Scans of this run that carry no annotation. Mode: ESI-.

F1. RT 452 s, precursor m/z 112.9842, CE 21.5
59.049(11)
68.994(999)
69.474(23)
69.478(19)
112.984(101)

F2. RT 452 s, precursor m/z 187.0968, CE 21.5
99.924(35)
100.994(20)
113.925(37)
115.919(34)
125.096(471)
126.099(22)
142.897(65)
143.070(29)
143.898(74)
158.892(87)
159.893(126)
187.097(999)

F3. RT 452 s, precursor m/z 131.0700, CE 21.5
85.064(127)
87.044(288)
87.083(46)
90.111(49)
99.924(478)
113.925(999)
131.070(173)

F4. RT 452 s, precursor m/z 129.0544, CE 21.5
68.986(999)
84.984(47)
85.028(106)
99.924(69)
101.023(45)
117.090(32)

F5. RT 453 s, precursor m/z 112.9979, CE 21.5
68.994(999)

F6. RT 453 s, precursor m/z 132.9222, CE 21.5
100.932(88)
115.919(999)
116.920(53)
132.922(178)

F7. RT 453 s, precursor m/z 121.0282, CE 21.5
94.028(42)
105.120(22)
121.028(999)

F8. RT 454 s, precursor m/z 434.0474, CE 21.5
50.111(25)
57.397(27)
70.870(122)
97.267(31)
115.418(32)
215.551(27)
221.424(28)
398.072(147)
434.047(999)

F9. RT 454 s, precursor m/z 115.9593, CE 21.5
70.982(93)
99.924(999)
115.960(64)

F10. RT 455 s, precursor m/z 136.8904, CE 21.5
67.022(13)
93.033(96)
136.891(999)

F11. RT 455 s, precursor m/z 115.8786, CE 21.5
70.886(134)
99.924(999)
115.880(51)

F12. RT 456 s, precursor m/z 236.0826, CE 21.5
70.992(305)
70.996(150)
87.923(126)
91.930(174)
103.919(324)
133.006(98)
145.930(104)
174.009(223)
176.025(712)
178.040(999)
182.043(84)
190.928(147)
203.940(92)
236.083(164)

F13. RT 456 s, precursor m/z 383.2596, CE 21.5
87.045(31)
156.120(34)
298.028(39)
383.259(999)

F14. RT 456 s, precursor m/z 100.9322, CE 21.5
83.929(5)
100.932(999)

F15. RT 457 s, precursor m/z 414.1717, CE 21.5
78.093(37)
78.998(44)
99.924(623)
100.932(196)
115.919(388)
144.922(517)
229.999(43)
261.847(40)
364.772(41)
369.174(999)
381.265(45)

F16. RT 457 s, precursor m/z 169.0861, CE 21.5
51.013(47)
55.017(36)
57.946(39)
71.049(112)
85.987(42)
94.036(47)
125.096(999)
145.947(48)
169.086(461)

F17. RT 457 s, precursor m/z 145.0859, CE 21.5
83.049(23)
99.925(63)
100.932(714)
101.060(29)
101.932(83)
103.911(11)
115.919(999)
116.919(120)
116.927(41)
145.086(23)

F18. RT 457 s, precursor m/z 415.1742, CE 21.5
71.886(122)
99.924(376)
100.925(154)
100.932(143)
115.919(244)
144.922(297)
145.922(234)
370.177(999)

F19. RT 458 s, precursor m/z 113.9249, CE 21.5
59.049(11)
68.994(343)
69.998(281)
97.930(125)
113.925(999)

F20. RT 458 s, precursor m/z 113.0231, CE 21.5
68.994(999)

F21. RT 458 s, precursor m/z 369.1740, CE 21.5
50.947(10)
57.013(9)
71.013(54)
99.003(10)
115.919(12)
116.920(10)
116.927(51)
233.165(46)
295.181(52)
325.183(11)
369.174(999)

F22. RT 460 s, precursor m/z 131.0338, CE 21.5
56.889(40)
75.053(37)
85.064(71)
87.043(177)
98.938(70)
99.924(392)
113.925(999)
126.156(37)
131.033(88)

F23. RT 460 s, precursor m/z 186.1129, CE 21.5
89.981(36)
125.096(650)
127.888(41)
134.981(37)
141.903(48)
142.095(42)
142.897(55)
158.893(92)
169.086(55)
186.113(999)

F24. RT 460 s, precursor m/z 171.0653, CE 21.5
70.926(549)
70.929(160)
109.065(133)
115.918(97)
127.075(999)
127.111(119)
171.065(485)

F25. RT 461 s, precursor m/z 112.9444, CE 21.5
68.994(999)
70.175(16)

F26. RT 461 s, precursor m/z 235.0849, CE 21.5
84.013(154)
89.884(158)
90.932(388)
103.919(224)
128.984(216)
145.016(999)
146.958(438)
178.040(251)
220.776(150)

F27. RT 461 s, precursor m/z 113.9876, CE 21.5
68.994(999)
69.998(841)
94.894(25)
97.930(364)
113.987(135)

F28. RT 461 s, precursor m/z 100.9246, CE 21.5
70.496(54)
100.925(999)

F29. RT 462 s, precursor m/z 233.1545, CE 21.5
74.107(9)
83.049(20)
159.065(10)
174.052(9)
188.942(14)
233.154(999)

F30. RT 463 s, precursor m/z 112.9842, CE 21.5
68.994(999)
69.475(37)
112.984(103)

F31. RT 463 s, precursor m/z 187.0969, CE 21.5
71.040(15)
98.938(17)
99.924(33)
113.925(34)
116.927(21)
125.096(524)
126.099(36)
142.897(51)
143.071(24)
143.107(24)
143.898(65)
146.903(17)
158.892(86)
159.893(112)
187.097(999)

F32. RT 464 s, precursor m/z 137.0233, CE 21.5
93.033(954)
137.023(999)

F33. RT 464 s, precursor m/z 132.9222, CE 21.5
100.932(84)
115.919(999)
116.919(41)
116.926(11)
132.922(189)

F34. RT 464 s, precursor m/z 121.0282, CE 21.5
52.987(21)
94.028(32)
121.028(999)

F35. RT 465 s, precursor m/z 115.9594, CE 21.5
99.924(999)
115.962(49)

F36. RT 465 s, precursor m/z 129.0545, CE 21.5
73.105(217)
84.984(331)
85.028(597)
99.924(999)
129.054(252)

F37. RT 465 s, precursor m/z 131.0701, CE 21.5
58.961(56)
65.932(46)
85.065(58)
87.044(341)
99.924(452)
101.060(47)
105.002(50)
113.925(999)
131.070(167)

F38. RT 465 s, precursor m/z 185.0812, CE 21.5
97.064(127)
99.924(116)
113.095(121)
125.096(209)
126.007(93)
140.899(656)
141.091(999)
141.904(113)
156.893(958)
185.081(853)

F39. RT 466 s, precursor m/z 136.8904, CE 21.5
70.978(70)
70.982(33)
93.033(96)
136.891(999)

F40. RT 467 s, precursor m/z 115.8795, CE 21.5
70.328(190)
99.924(999)
115.878(62)

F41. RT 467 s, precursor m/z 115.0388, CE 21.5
68.994(86)
71.028(45)
71.032(23)
97.930(124)
99.924(999)
115.038(21)

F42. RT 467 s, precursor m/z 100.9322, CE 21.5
99.924(313)
100.900(5)
100.925(295)
100.932(999)
100.967(6)

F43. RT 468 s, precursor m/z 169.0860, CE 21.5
67.080(42)
71.049(80)
101.117(40)
123.080(52)
125.059(58)
125.096(999)
169.086(385)

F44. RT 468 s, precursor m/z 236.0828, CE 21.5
51.070(77)
91.930(150)
100.894(79)
103.919(380)
145.930(107)
159.947(84)
170.060(83)
174.009(177)
176.025(774)
178.040(999)
190.928(101)
236.083(205)

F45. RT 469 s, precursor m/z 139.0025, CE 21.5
94.091(487)
111.007(781)
113.118(466)
139.003(999)

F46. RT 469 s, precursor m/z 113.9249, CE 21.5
68.994(250)
69.998(241)
76.872(8)
97.930(100)
113.925(999)

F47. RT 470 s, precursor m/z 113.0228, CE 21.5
68.994(999)

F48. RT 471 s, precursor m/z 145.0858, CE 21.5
71.079(53)
83.049(21)
90.918(12)
99.924(71)
100.932(734)
101.059(24)
101.932(92)
115.919(999)
116.920(114)
116.927(36)
145.086(16)

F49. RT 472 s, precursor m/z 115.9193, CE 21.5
99.924(110)
115.919(999)

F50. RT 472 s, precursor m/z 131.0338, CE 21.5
85.064(100)
87.044(226)
99.924(479)
113.925(999)
131.034(98)

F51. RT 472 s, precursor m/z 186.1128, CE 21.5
64.953(36)
101.005(35)
112.984(36)
125.096(651)
139.889(40)
142.095(41)
142.897(116)
158.892(134)
186.113(999)

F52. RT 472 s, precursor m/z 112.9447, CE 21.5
68.994(999)
70.505(14)

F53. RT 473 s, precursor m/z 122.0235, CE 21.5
69.445(94)
70.841(87)
70.854(476)
77.370(80)
78.329(84)
94.028(314)
98.832(99)
102.193(99)
107.762(101)
109.535(79)
115.770(86)
122.023(999)

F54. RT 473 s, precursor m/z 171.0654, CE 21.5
70.098(326)
70.103(800)
106.988(104)
113.925(102)
127.075(999)
127.111(130)
171.065(386)

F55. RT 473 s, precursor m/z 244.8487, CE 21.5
60.067(53)
99.924(190)
180.989(161)
200.858(999)

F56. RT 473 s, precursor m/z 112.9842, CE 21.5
59.049(10)
68.994(999)
69.476(37)
112.984(98)

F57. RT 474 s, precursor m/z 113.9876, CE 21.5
59.049(36)
68.994(999)
69.998(781)
70.028(38)
97.930(441)
113.987(189)

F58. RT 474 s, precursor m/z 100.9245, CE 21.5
83.929(16)
100.925(999)

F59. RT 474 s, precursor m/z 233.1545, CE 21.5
58.070(7)
68.954(207)
68.958(34)
83.049(24)
188.941(9)
233.154(999)

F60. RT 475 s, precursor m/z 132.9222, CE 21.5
100.932(78)
115.919(999)
116.919(34)
132.922(206)

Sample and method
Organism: Solanum lycopersicum
MS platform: Thermo Q Exactive Plus Orbitrap
Study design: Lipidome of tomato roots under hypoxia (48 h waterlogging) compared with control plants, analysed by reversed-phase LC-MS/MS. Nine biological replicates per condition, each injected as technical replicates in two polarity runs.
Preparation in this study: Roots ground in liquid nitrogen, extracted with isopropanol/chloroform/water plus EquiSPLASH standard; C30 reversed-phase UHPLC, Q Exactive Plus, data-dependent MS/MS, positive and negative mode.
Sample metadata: method: C30 reversed phase, negative mode; material: roots; strain: Moneymaker; extract: isopropanol/chloroform/methanol lipid extraction; treatment: control (no waterlogging)
Title: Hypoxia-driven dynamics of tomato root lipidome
